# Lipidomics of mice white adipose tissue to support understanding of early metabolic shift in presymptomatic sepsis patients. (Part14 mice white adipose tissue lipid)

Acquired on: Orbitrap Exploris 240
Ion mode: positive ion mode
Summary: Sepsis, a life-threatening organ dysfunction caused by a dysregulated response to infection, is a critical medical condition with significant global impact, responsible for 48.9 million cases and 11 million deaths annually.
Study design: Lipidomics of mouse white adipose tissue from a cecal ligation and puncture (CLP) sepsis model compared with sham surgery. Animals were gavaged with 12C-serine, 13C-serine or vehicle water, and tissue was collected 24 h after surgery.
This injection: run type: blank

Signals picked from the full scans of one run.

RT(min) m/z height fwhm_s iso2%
3.60 470.369 1.7e5 11 -
3.61 214.918 1.9e5 30 -
3.61 350.892 1.6e5 29 -
3.62 372.101 1.4e6 4 -
3.62 373.098 7.6e5 5 -
3.62 499.107 5.2e5 4 33
3.62 483.133 3.2e5 3 -
3.64 688.161 5.7e5 5 48
3.64 228.105 1.3e5 6 -
3.71 388.394 1.3e6 45 -
3.74 743.238 1.9e6 5 -
3.75 224.063 1.8e6 5 -
3.76 465.129 1.7e6 5 -
3.76 746.223 1.6e6 5 -
3.77 633.151 1.8e6 4 -
3.80 649.123 1.5e6 3 -
3.80 388.394 1.3e6 25 -
3.80 670.241 1.3e6 4 -
3.82 554.176 7.5e5 35 -
3.82 556.174 2.6e5 28 -
3.84 389.397 3.4e5 53 -
3.84 852.234 2.7e5 3 -
3.84 304.300 2.6e5 53 -
3.84 354.285 1.8e5 6 -
3.85 354.409 1.4e6 5 -
3.85 502.498 3.3e5 3 -
3.86 624.138 1.7e5 3 -
3.88 669.153 6.6e5 3 61
3.88 709.146 3.0e5 3 -
3.88 612.165 2.9e5 7 -
3.88 710.146 2.4e5 3 -
3.88 748.239 2.2e5 4 -
3.88 711.147 2.1e5 3 -
3.90 759.903 1.8e5 12 -
3.91 360.324 7.5e5 3 -
3.91 240.096 1.7e5 18 -
3.91 376.297 1.6e5 5 -
3.92 422.294 1.8e5 4 -
3.92 747.262 1.5e5 5 -
3.92 321.315 1.3e5 3 -
3.93 582.171 2.1e5 4 -
3.93 734.243 1.6e5 5 -
3.95 716.193 4.1e5 5 51
3.95 537.149 1.4e5 16 -
3.95 220.935 1.3e5 18 -
3.96 744.224 5.5e5 5 -
3.96 745.225 4.6e5 4 -
3.96 669.178 1.8e5 5 -
3.96 747.220 1.7e5 5 -
3.96 653.124 1.6e5 5 -
3.96 654.126 1.3e5 4 -
4.00 464.374 1.8e5 22 -
4.01 371.240 1.6e5 8 -
4.02 836.254 3.9e5 3 51
4.02 595.160 2.6e5 4 -
4.02 808.222 2.5e5 3 59
4.02 419.316 2.1e5 15 -
4.02 780.190 2.1e5 4 -
4.02 781.190 1.7e5 3 -
4.02 439.275 1.7e5 5 -
4.03 760.255 2.0e6 4 53
4.03 822.147 1.7e6 5 68
4.03 746.238 1.3e6 4 48
4.03 709.148 9.9e5 5 59
4.03 850.179 3.8e5 4 47
4.03 878.210 1.6e5 4 52
4.03 782.191 1.5e5 3 -
4.03 840.159 1.4e5 3 54
4.03 896.221 1.4e5 3 -
4.04 706.192 1.2e6 3 17
4.04 725.121 5.1e5 5 65
4.04 805.120 2.0e5 4 69
4.04 864.194 1.7e5 5 62
4.05 258.098 1.3e5 18 -
4.07 398.399 3.3e5 5 -
4.09 852.230 1.6e6 5 66
4.09 538.181 7.5e5 5 31
4.09 441.297 1.6e5 13 -
4.10 637.184 1.5e5 3 -
4.11 505.087 1.3e6 4 34
4.11 685.185 1.1e6 4 56
4.11 758.275 7.9e5 5 -
4.11 312.326 7.4e5 4 -
4.11 577.126 6.9e5 4 33
4.11 489.055 4.4e5 5 -
4.11 471.299 2.1e5 3 -
4.11 760.463 1.6e5 17 -
4.11 616.462 1.3e5 17 -
4.12 706.211 1.9e6 5 10
4.12 445.120 1.4e6 5 -
4.12 723.143 1.0e6 3 57
4.12 707.169 8.6e5 4 42
4.12 745.262 7.8e5 5 -
4.12 716.229 4.2e5 4 -
4.12 612.164 3.7e5 4 -
4.12 447.118 3.3e5 5 -
4.12 684.202 3.0e5 6 -
4.12 431.068 1.7e5 4 -
4.13 760.276 3.6e5 3 -
4.13 356.070 2.1e5 6 -
4.13 227.450 1.6e5 6 -
4.14 601.180 3.4e5 4 -
4.14 600.146 2.8e5 9 -
4.14 652.285 2.6e5 4 -
4.14 222.112 2.2e5 53 -
4.14 658.225 2.1e5 18 -
4.14 426.343 1.9e5 8 -
4.14 232.928 1.6e5 10 -
4.15 638.271 1.7e6 5 43
4.15 299.062 1.5e6 5 16
4.15 203.086 1.1e6 3 -
4.15 617.153 9.2e5 4 54
4.15 593.158 7.5e5 6 -
4.15 602.215 6.5e5 5 -
4.15 209.102 5.8e5 4 -
4.15 656.226 5.1e5 18 -
4.15 373.098 4.8e5 5 -
4.15 628.250 4.8e5 3 -
4.15 610.239 4.5e5 5 -
4.15 623.235 4.4e5 5 -
4.15 611.239 3.7e5 2 -
4.15 598.285 3.6e5 4 -
4.15 649.124 3.5e5 6 -
4.15 740.220 3.0e5 5 -
4.15 579.196 2.9e5 4 -
4.15 651.122 2.4e5 5 -
4.15 659.224 2.3e5 5 -
4.15 637.248 2.1e5 4 -
4.15 580.197 2.0e5 4 -
4.15 225.131 1.9e5 5 -
4.15 848.516 1.7e5 27 -
4.15 359.028 1.5e5 5 -
4.16 281.053 3.6e5 5 -
4.16 415.037 2.8e5 5 -
4.16 634.150 2.3e5 6 -
4.16 798.264 2.1e5 25 -
4.16 492.405 1.9e5 17 -
4.16 653.286 1.8e5 5 -
4.18 1006.767 5.8e5 5 -
4.18 536.165 4.1e5 5 -
4.18 935.643 3.6e5 3 -
4.19 822.147 1.4e6 4 67
4.19 336.260 3.6e5 3 -
4.19 934.639 3.5e5 3 -
4.19 955.568 2.9e5 3 -
4.19 633.150 2.7e5 10 -
4.19 732.187 2.3e5 3 -
4.19 739.887 1.5e5 3 -
4.20 878.209 1.5e5 4 -
4.20 441.297 1.5e5 6 -
4.22 538.447 2.3e5 4 -
4.24 852.230 8.7e5 6 73
4.24 778.211 2.8e5 4 -
4.24 653.124 2.0e5 5 49
4.24 431.068 1.5e5 6 -
4.25 730.245 1.6e6 5 51
4.25 758.276 1.3e6 5 48
4.25 668.178 1.1e6 5 31
4.25 723.143 7.6e5 5 63
4.25 595.136 3.6e5 4 -
4.25 746.262 3.4e5 5 29
4.25 521.116 3.3e5 5 34
4.25 779.210 2.4e5 3 28
4.26 685.187 1.7e6 4 50
4.26 505.087 7.2e5 4 30
4.26 707.169 6.9e5 4 44
4.26 597.138 1.4e5 4 -
4.30 538.182 3.2e5 5 33
4.32 598.149 2.8e5 5 35
4.32 326.342 1.9e5 5 -
4.33 300.145 3.6e5 54 -
4.33 926.250 2.2e5 6 87
4.33 785.147 2.1e5 4 51
4.33 810.222 2.0e5 11 -
4.34 670.468 5.9e5 4 -
4.34 822.237 2.8e5 9 -
4.34 797.929 1.7e5 13 -
4.34 801.120 1.5e5 10 -
4.35 726.531 8.6e5 4 18
4.35 712.515 1.6e5 4 -
4.35 698.499 1.6e5 4 -
4.35 836.622 1.4e5 13 -
4.36 850.179 4.5e5 4 54
4.36 788.195 2.6e5 6 -
4.36 878.210 2.1e5 5 51
4.37 224.128 8.1e5 55 -
4.37 714.250 7.0e5 5 52
4.37 429.089 3.5e5 9 39
4.37 865.195 2.2e5 3 -
4.37 716.437 1.6e5 21 -
4.37 843.077 1.4e5 5 -
4.38 804.227 1.4e6 6 61
4.38 818.241 6.2e5 7 66
4.38 223.064 4.8e5 14 -
4.38 864.194 1.8e5 6 -
4.38 313.114 1.3e5 3 -
4.39 783.110 1.6e6 7 66
4.39 727.143 1.2e6 7 47
4.39 854.229 5.3e5 5 -
4.39 767.135 3.1e5 5 54
4.39 1006.768 2.5e5 5 -
4.39 776.195 1.8e5 7 -
4.41 503.887 9.1e5 6 -
4.41 808.224 4.2e5 9 -
4.41 731.140 1.9e5 6 -
4.42 731.246 7.3e5 5 -
4.42 745.154 4.7e5 5 56
4.42 707.169 4.5e5 7 44
4.42 733.244 2.5e5 8 -
4.42 632.225 2.1e5 4 -
4.42 824.236 1.4e5 6 -
4.43 780.191 1.8e6 9 58
4.43 758.276 9.4e5 7 48
4.43 836.255 5.2e5 5 75
4.43 496.472 3.6e5 5 -
4.43 725.142 2.6e5 6 -
4.43 600.468 1.5e5 22 -
4.44 778.231 1.4e5 15 -
4.45 656.190 1.5e5 5 -
4.45 801.076 1.5e5 4 -
4.46 355.070 1.2e6 5 -
4.46 580.228 1.1e6 5 36
4.46 239.095 7.5e5 4 -
4.46 221.084 7.0e5 4 -
4.46 535.170 6.6e5 5 29
4.46 1028.227 3.0e5 9 89
4.46 926.248 2.7e5 4 72
4.46 375.095 1.6e5 3 -
4.46 817.610 1.5e5 20 -
4.47 972.163 9.9e5 9 -
4.47 973.165 9.8e5 9 61
4.47 573.125 3.2e5 5 41
4.47 594.244 1.8e5 4 -
4.47 557.152 1.7e5 6 -
4.48 431.068 3.4e5 5 -
4.48 432.068 1.7e5 4 -
4.49 422.399 1.2e6 5 -
4.49 711.344 1.3e5 9 -
4.50 505.086 3.4e5 7 -
4.50 806.507 2.8e5 3 -
4.51 843.603 1.2e6 4 17
4.51 857.615 8.6e5 5 25
4.51 842.578 3.2e5 4 -
4.51 219.174 2.6e5 4 -
4.51 828.565 2.3e5 5 -
4.53 714.250 4.1e5 5 -
4.53 837.292 1.5e5 2 -
4.54 356.070 3.4e5 6 -
4.54 214.918 2.9e5 53 -
4.54 354.285 1.5e5 30 -
4.54 470.369 1.4e5 22 -
4.55 836.200 5.0e5 7 65
4.55 281.052 3.2e5 5 -
4.55 836.958 3.1e5 7 -
4.55 1000.194 3.0e5 3 -
4.55 638.178 3.0e5 5 -
4.55 225.043 2.7e5 7 -
4.55 357.068 2.5e5 5 -
4.55 283.175 2.3e5 53 -
4.55 432.280 2.2e5 21 -
4.55 522.204 2.1e5 7 -
4.55 587.367 2.1e5 6 -
4.55 227.451 2.1e5 5 -
4.55 452.395 2.0e5 12 -
4.55 892.541 1.7e5 28 -
4.55 350.254 1.5e5 14 -
4.55 564.359 1.5e5 18 -
4.55 499.314 1.4e5 13 -
4.55 332.331 1.3e5 7 -
4.56 297.082 1.4e6 5 14
4.56 654.210 1.3e6 4 43
4.56 633.092 7.2e5 4 38
4.56 373.081 3.7e5 4 -
4.56 617.467 2.3e5 5 -
4.56 227.022 2.2e5 6 -
4.56 440.358 2.1e5 27 -
4.56 636.090 1.9e5 3 -
4.56 762.217 1.9e5 5 -
4.56 704.514 1.8e5 7 -
4.56 572.436 1.6e5 11 -
4.56 644.494 1.5e5 12 -
4.57 203.086 8.1e5 5 -
4.57 626.180 3.6e5 5 -
4.57 388.254 2.8e5 52 -
4.57 350.892 2.5e5 35 -
4.57 228.105 2.2e5 45 -
4.57 344.228 2.1e5 13 -
4.57 361.366 1.7e5 22 -
4.57 855.972 1.6e5 7 -
4.57 758.223 1.6e5 11 -
4.57 327.201 1.5e5 14 -
4.57 618.123 1.3e5 5 -
4.58 760.463 1.7e5 32 -
4.58 514.396 1.7e5 3 -
4.58 382.317 1.5e5 9 -
4.59 555.174 2.2e5 9 -
4.59 898.166 1.6e5 3 -
4.59 220.935 1.3e5 30 -
4.60 556.172 1.7e5 7 -
4.60 242.121 1.6e5 7 -
4.60 834.275 1.5e5 4 -
4.60 835.276 1.5e5 5 -
4.60 668.177 1.3e5 5 -
4.61 778.213 2.4e5 4 -
4.61 653.124 2.3e5 7 -
4.61 783.165 1.7e5 5 -
4.62 806.243 5.0e5 4 57
4.62 490.232 4.2e5 5 21
4.62 875.652 1.3e5 4 -
4.64 743.174 4.0e5 7 -
4.64 744.175 3.3e5 7 35
4.65 554.175 2.8e5 8 -
4.69 579.106 1.8e5 3 -
4.71 580.228 1.1e6 3 -
4.71 573.127 7.9e5 3 -
4.74 792.245 1.9e6 6 -
4.77 227.451 1.9e6 5 -
4.81 614.161 6.0e5 6 -
4.82 703.214 2.0e6 17 -
4.82 698.499 8.0e5 2 -
4.83 630.193 4.5e5 51 -
4.83 793.248 3.7e5 3 -
4.83 282.905 3.4e5 76 -
4.84 628.195 1.0e6 51 -
4.85 555.197 1.2e6 5 -
4.85 912.197 8.6e5 3 61
4.85 557.152 4.3e5 4 -
4.85 431.087 2.4e5 3 -
4.85 875.652 2.3e5 10 -
4.85 512.416 2.1e5 49 -
4.85 232.928 1.7e5 3 -
4.87 751.620 1.5e6 5 -
4.87 376.313 9.9e5 5 -
4.87 573.126 8.3e5 5 42
4.88 242.121 1.9e5 24 -
4.88 226.159 1.4e5 18 -
4.88 396.332 1.4e5 33 -
4.89 895.000 2.1e5 11 -
4.90 856.638 1.6e5 4 -
4.90 418.880 1.5e5 11 -
4.90 220.935 1.4e5 32 -
4.90 744.453 1.3e5 31 -
4.91 521.328 1.6e5 4 -
4.91 875.988 1.5e5 11 -
4.91 759.227 1.3e5 5 -
4.92 783.110 1.6e6 5 56
4.92 804.226 8.4e5 4 57
4.92 818.240 5.2e5 5 -
4.92 788.197 3.9e5 4 -
4.92 764.088 2.4e5 3 -
4.92 804.489 2.3e5 13 -
4.92 344.228 1.9e5 37 -
4.92 731.245 1.8e5 7 -
4.92 669.177 1.6e5 6 -
4.93 758.276 1.9e5 5 -
4.93 723.142 1.4e5 4 -
4.94 705.212 6.8e5 15 -
4.94 668.177 1.8e5 7 -
4.94 834.220 1.6e5 7 -
4.95 484.384 2.0e5 74 -
4.95 464.131 1.4e5 24 -
4.95 239.103 1.3e5 9 -
4.96 801.161 4.4e5 6 58
4.96 864.232 2.8e5 12 -
4.96 727.145 1.4e5 7 -
4.98 645.476 9.0e5 6 -
4.98 598.222 1.6e5 24 -
5.00 624.255 3.9e5 5 38
5.00 430.653 3.7e5 6 -
5.00 615.163 1.6e5 11 -
5.01 503.108 1.1e6 5 35
5.01 686.180 2.7e5 5 55
5.01 579.197 1.7e5 7 34
5.01 638.270 1.3e5 6 -
5.02 568.458 5.7e5 5 -
5.02 600.468 1.4e5 30 -
5.04 896.166 1.8e5 10 78
5.05 818.243 5.8e5 5 -
5.05 656.190 3.9e5 5 34
5.06 596.223 4.5e5 26 -
5.06 940.228 3.1e5 5 58
5.07 912.197 5.4e5 5 80
5.07 852.235 1.6e5 8 -
5.08 850.178 2.0e5 5 59
5.10 566.213 8.0e5 5 30
5.10 865.233 2.1e5 12 -
5.10 1028.227 1.9e5 9 101
5.10 866.232 1.8e5 13 -
5.10 1000.195 1.3e5 6 79
5.11 972.164 6.5e5 9 -
5.11 822.147 6.4e5 6 64
5.11 973.164 6.4e5 9 53
5.13 728.283 1.8e5 5 50
5.13 693.150 1.4e5 5 40
5.14 595.137 8.2e5 5 40
5.14 684.454 3.5e5 5 -
5.14 700.253 3.5e5 5 49
5.14 672.219 2.7e5 5 55
5.14 611.365 2.1e5 4 18
5.14 714.267 1.6e5 5 53
